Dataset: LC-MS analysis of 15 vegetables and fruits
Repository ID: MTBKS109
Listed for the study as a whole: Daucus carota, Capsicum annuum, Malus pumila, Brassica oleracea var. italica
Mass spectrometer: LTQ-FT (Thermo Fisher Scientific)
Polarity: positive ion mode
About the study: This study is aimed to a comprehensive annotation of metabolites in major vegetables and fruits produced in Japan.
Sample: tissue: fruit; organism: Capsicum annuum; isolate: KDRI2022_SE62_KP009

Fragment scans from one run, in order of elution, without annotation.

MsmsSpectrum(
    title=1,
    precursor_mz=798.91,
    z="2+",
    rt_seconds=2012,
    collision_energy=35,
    x=np.array([545.40,551.30,569.25,703.99,713.03,714.33,765.38,783.34,814.41,848.43,866.29,884.26,913.45,1028.50,1052.35,1127.58]),
    int=np.array([534,242,319,397,10000,203,589,1069,1672,270,735,942,572,1123,336,648])
)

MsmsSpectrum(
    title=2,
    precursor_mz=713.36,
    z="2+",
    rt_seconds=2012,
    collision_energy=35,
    x=np.array([247.07,476.23,477.20,516.87,565.06,575.24,581.30,581.96,600.44,630.97,639.89,686.30,704.38,833.45,932.44,933.52,1032.46,1128.55,1161.57,1162.53,1163.63,1260.54]),
    int=np.array([1107,4404,1051,1094,2649,2832,3596,1909,1582,5132,1567,2037,1516,2656,3564,1379,1808,1403,10000,5625,1143,1331])
)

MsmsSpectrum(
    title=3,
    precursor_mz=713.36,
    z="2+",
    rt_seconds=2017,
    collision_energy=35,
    x=np.array([409.11,410.14,476.13,480.13,481.17,498.19,499.24,564.81,575.23,581.20,600.30,630.80,686.40,694.20,695.30,704.38,833.33,932.36,1032.45,1128.54,1161.48,1260.50]),
    int=np.array([4189,861,2225,10000,1969,6611,1676,1442,2167,2130,988,1534,1023,1742,994,871,1931,2529,903,923,6934,1135])
)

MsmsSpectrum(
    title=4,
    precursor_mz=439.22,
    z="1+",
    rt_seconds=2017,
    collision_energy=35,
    x=np.array([146.97,218.06,235.08,236.06,260.14,261.10,277.12,278.21,301.21,302.18,303.13,319.15,320.19,343.31,344.22,345.17,368.17,403.31,404.24,405.25,422.23,423.32]),
    int=np.array([1614,2358,3972,3660,3596,4456,6191,5718,1729,3997,2419,1801,1790,2737,7354,6353,2874,4417,10000,3386,4080,4314])
)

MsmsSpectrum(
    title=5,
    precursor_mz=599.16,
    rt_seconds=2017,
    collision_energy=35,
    x=np.array([245.12,272.23,300.20,370.84,386.20,461.15,478.98,480.23,481.21,491.16,498.29,511.70,512.49,515.32,516.46,525.46,527.20,545.19,563.15,578.69,581.10,589.83]),
    int=np.array([2307,261,753,241,327,683,202,699,202,244,1041,281,453,223,645,286,323,990,7178,303,10000,1016])
)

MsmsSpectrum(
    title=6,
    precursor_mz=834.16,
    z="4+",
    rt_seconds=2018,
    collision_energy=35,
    x=np.array([409.07,472.38,480.05,571.32,599.56,642.37,819.76,892.17,909.60,918.31,940.07,945.75,946.36,948.66,963.75,969.83,982.48,1047.22,1059.62,1097.69,1123.84,1286.71]),
    int=np.array([2032,2482,3340,3757,1454,3010,1523,2134,6182,1470,10000,5435,9238,3708,2250,3149,1770,3333,2140,3491,1490,1287])
)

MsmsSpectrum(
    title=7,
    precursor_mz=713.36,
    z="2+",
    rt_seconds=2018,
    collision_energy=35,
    x=np.array([448.20,476.15,480.17,481.17,498.20,499.16,564.99,575.23,581.26,581.95,600.43,630.77,631.45,640.01,686.31,695.18,704.29,833.49,932.40,961.50,1161.50,1162.55]),
    int=np.array([1625,3882,2727,3872,1482,2844,4553,3975,3430,1814,1489,2878,2067,2411,2118,1908,2354,3455,4934,1849,10000,5576])
)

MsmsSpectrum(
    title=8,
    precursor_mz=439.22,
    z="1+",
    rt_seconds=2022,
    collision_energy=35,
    x=np.array([146.99,218.10,219.09,235.06,236.12,260.13,261.18,277.18,278.21,302.19,303.18,319.23,320.19,343.25,344.23,345.30,368.25,403.25,404.26,405.25,422.22,423.22]),
    int=np.array([1375,2106,1267,2920,3669,2734,4033,4314,5630,3867,2710,1162,2014,1272,7080,6465,3281,2317,10000,3887,3870,3433])
)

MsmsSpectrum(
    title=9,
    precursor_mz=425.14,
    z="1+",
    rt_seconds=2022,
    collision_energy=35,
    x=np.array([286.10,304.13,341.26,371.23,389.09,406.38,407.01]),
    int=np.array([10000,224,227,429,990,878,6113])
)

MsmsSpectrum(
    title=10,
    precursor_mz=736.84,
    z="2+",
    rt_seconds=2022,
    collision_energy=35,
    x=np.array([445.21,520.13,558.86,573.54,582.69,613.79,614.56,623.04,638.76,648.01,656.50,680.53,687.40,718.64,728.10,786.29,792.44,824.44,900.30,955.47,1028.42,1029.38]),
    int=np.array([5942,2742,1945,2183,2217,4036,5293,4636,1790,1937,2468,2734,3357,2549,7236,2656,1841,3445,3613,2542,10000,2988])
)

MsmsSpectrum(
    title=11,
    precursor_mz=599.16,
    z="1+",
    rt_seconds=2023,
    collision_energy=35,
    x=np.array([229.17,237.14,245.08,300.16,371.10,411.10,461.11,479.13,480.26,488.62,502.03,525.13,534.11,540.68,545.35,561.07,563.12,577.51,581.08,589.26]),
    int=np.array([249,268,1306,869,295,204,352,222,270,228,220,374,212,334,533,218,5225,232,10000,292])
)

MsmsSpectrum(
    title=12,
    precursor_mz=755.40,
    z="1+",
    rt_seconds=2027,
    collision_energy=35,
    x=np.array([283.23,311.18,356.13,400.24,408.34,425.17,493.29,514.38,522.09,550.18,567.27,621.24,649.24,666.37,720.33,737.35,738.42]),
    int=np.array([631,871,378,5513,215,370,466,2217,267,2301,529,1556,10000,6875,405,7305,729])
)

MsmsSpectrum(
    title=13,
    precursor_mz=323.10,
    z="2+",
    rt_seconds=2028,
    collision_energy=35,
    x=np.array([106.97,129.89,149.04,167.00,233.09,258.52,262.62,269.55,270.30,278.48,279.13,285.68,300.08,305.25,306.15,308.04,314.17,338.11,371.98,454.07,468.05,516.17]),
    int=np.array([736,2397,786,2559,576,842,533,7500,864,6709,558,900,631,1375,690,1864,10000,1437,6807,1005,738,2450])
)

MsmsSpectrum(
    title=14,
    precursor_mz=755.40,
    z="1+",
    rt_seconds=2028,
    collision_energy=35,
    x=np.array([283.21,311.09,356.29,400.20,401.29,425.25,493.23,514.25,515.34,550.19,551.21,567.30,621.20,622.19,649.20,650.25,666.29,667.44,720.45,737.40,738.38,739.44]),
    int=np.array([704,909,306,5972,1084,446,471,2632,497,2236,673,623,1165,443,10000,2683,6538,2118,500,6377,2864,301])
)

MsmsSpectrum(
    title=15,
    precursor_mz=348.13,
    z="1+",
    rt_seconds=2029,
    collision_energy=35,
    x=np.array([135.91,161.09,168.95,216.92,221.35,226.06,227.16,228.14,235.23,244.29,282.25,286.12,286.74,288.06,303.04,324.38,329.17,330.18,330.90,338.42,339.14,342.12]),
    int=np.array([10000,589,2058,1851,1860,887,588,1158,744,694,592,1046,1255,970,643,3110,1591,3982,7651,1692,1337,648])
)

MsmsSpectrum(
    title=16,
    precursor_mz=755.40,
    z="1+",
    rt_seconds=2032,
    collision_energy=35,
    x=np.array([283.23,311.23,356.25,400.30,425.29,493.16,510.30,514.27,550.19,567.36,621.28,632.32,648.67,649.29,666.33,720.26,737.43,738.40]),
    int=np.array([763,1046,352,6284,347,648,245,2644,2759,484,1858,341,1337,10000,7671,487,7744,663])
)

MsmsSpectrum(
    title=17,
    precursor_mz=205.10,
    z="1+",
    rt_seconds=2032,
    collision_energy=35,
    x=np.array([187.95]),
    int=np.array([10000])
)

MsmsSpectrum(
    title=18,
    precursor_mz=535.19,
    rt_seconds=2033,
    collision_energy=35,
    x=np.array([188.07,204.89,213.95,276.20,373.09,381.22,420.72,428.75,441.83,457.09,464.25,475.24,476.34,478.46,489.54,495.21,501.75,512.07,517.36,518.17,523.73,526.10]),
    int=np.array([2090,8652,1144,1268,1010,1219,1069,2612,1475,1733,2544,1844,1052,1182,1029,10000,1729,1031,4106,1655,2920,2046])
)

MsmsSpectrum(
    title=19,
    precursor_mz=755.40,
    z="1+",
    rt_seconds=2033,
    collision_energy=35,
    x=np.array([283.16,311.15,356.19,400.25,401.28,425.21,493.20,514.33,515.29,550.22,551.29,567.28,621.21,622.19,649.24,650.29,666.34,667.45,720.42,737.40,738.40,739.39]),
    int=np.array([692,914,324,6030,983,439,403,2412,568,2313,567,667,1379,437,10000,2588,6958,1920,330,6021,2778,324])
)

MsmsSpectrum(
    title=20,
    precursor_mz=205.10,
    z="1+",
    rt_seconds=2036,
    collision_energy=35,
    x=np.array([187.99]),
    int=np.array([10000])
)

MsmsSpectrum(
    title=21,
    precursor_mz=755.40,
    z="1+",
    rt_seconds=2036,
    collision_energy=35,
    x=np.array([283.13,311.22,356.25,400.23,425.23,493.28,496.34,514.24,522.23,550.17,567.39,621.19,649.22,666.39,719.60,720.53,737.37,738.34]),
    int=np.array([1094,885,253,5850,508,354,203,2615,251,2852,564,1514,10000,7627,226,515,6958,682])
)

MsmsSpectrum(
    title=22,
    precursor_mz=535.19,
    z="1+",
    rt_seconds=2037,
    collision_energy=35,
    x=np.array([184.63,187.90,205.07,214.12,219.99,276.15,331.18,351.33,406.34,410.98,428.63,430.39,460.39,479.65,485.91,495.36,499.39,500.41,502.04,517.28,520.67,526.52]),
    int=np.array([2290,8022,9658,4634,2062,3159,3792,5854,2098,2856,2847,3381,3682,2229,10000,6929,3181,3230,2532,9346,4126,6313])
)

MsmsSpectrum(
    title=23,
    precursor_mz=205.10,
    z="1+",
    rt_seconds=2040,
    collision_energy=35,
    x=np.array([187.96]),
    int=np.array([10000])
)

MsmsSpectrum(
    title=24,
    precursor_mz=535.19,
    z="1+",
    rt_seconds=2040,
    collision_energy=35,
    x=np.array([188.09,204.95,231.09,276.23,332.18,342.31,351.24,373.16,386.25,427.77,428.78,448.48,453.70,460.13,470.74,478.04,494.80,495.46,499.63,517.34,526.77,528.97]),
    int=np.array([2241,5376,1406,3765,2063,939,1153,1166,1182,1165,1170,1307,1141,3118,1334,1997,1014,1288,1214,10000,1581,1008])
)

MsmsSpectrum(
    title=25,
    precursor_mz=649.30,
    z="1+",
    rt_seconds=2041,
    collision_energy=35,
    x=np.array([188.00,204.95,217.19,245.01,265.15,303.15,373.24,374.11,417.19,445.24,448.27,449.26,520.22,528.57,535.47,543.22,555.39,556.49,573.29,613.38,630.32,631.39]),
    int=np.array([4065,10000,344,662,665,296,3599,1053,427,892,5107,1442,250,305,257,320,508,308,660,382,8745,3193])
)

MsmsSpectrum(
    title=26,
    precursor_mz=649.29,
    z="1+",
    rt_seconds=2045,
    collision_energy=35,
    x=np.array([188.03,204.08,204.98,245.00,265.17,373.30,374.34,417.29,445.21,448.22,449.25,476.13,543.32,555.29,573.35,574.52,575.31,581.30,613.13,618.50,630.42,631.33]),
    int=np.array([2408,620,5859,953,373,4160,871,326,1151,7402,1639,731,698,902,1125,412,360,354,468,564,10000,3433])
)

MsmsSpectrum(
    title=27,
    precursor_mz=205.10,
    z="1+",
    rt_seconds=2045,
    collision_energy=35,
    x=np.array([188.94]),
    int=np.array([10000])
)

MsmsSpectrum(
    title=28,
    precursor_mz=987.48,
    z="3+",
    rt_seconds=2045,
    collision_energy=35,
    x=np.array([610.30,916.38,939.99,1004.07,1027.28,1175.80,1176.70,1202.20,1231.28,1240.33,1275.86,1308.82,1325.33,1373.89]),
    int=np.array([580,9277,2311,266,408,10000,455,212,696,1951,2085,720,227,1174])
)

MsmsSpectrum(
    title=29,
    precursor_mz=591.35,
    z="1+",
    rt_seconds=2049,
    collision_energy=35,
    x=np.array([217.16,245.00,263.26,373.31,391.24,417.25,445.22,478.30,488.37,555.31,556.42,573.37]),
    int=np.array([354,523,231,1002,6147,297,450,464,491,739,225,10000])
)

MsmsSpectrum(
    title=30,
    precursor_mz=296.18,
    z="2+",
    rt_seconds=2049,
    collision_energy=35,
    x=np.array([172.96,201.06,278.11,287.18,391.26,478.37,488.28]),
    int=np.array([925,4802,420,4893,10000,627,368])
)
